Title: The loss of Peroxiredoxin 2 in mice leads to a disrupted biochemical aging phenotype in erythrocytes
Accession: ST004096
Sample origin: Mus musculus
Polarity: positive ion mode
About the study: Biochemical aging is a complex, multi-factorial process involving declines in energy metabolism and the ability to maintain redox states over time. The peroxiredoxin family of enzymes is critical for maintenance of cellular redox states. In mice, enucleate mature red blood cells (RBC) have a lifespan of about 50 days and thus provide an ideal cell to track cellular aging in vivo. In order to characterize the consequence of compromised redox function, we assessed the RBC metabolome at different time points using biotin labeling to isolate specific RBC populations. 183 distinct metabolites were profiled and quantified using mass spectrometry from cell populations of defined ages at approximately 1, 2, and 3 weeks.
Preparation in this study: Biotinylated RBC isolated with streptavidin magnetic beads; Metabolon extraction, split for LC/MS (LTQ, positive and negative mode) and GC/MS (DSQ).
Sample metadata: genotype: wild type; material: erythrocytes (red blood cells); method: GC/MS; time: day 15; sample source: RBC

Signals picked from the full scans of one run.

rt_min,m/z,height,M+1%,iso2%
3.02,238.2,1.7e7,-,-
3.02,220.8,3.0e5,-,-
3.03,183.1,1.8e6,-,-
3.03,181.1,5.8e5,-,-
3.03,188.2,2.3e8,-,-
3.04,220.0,2.5e6,-,-
3.05,221.1,6.1e7,21,11
3.05,205.1,5.1e6,22,17
3.05,219.4,1.9e6,-,-
3.05,218.6,1.4e6,-,-
3.05,95.0,1.2e6,-,-
3.05,225.1,3.3e5,-,-
3.11,130.1,3.4e6,-,-
3.11,144.1,1.3e6,-,-
3.14,151.1,1.2e6,18,-
3.14,244.1,5.5e5,13,7
3.16,187.5,3.6e5,-,-
3.18,147.1,7.4e6,16,8
3.18,153.0,4.3e6,14,-
3.18,155.0,1.8e6,9,6
3.18,66.1,1.0e6,-,-
3.18,131.0,8.7e5,-,-
3.18,146.2,8.4e5,-,-
3.18,181.1,6.6e5,18,-
3.18,152.1,4.0e5,-,-
3.18,93.0,3.9e5,13,-
3.18,183.1,3.5e5,22,14
3.18,151.1,3.2e5,-,-
3.18,74.1,4.1e6,-,-
3.18,89.1,6.9e5,6,-
3.18,56.1,3.5e5,-,-
3.20,116.0,8.2e5,-,-
3.26,97.1,2.8e5,-,-
3.28,151.0,5.8e5,12,29
3.29,56.1,9.1e5,-,-
3.29,69.1,6.4e5,-,-
3.29,144.1,5.6e5,-,-
3.30,59.1,4.3e5,-,-
3.31,89.1,1.4e6,12,7
3.31,204.2,4.5e5,23,-
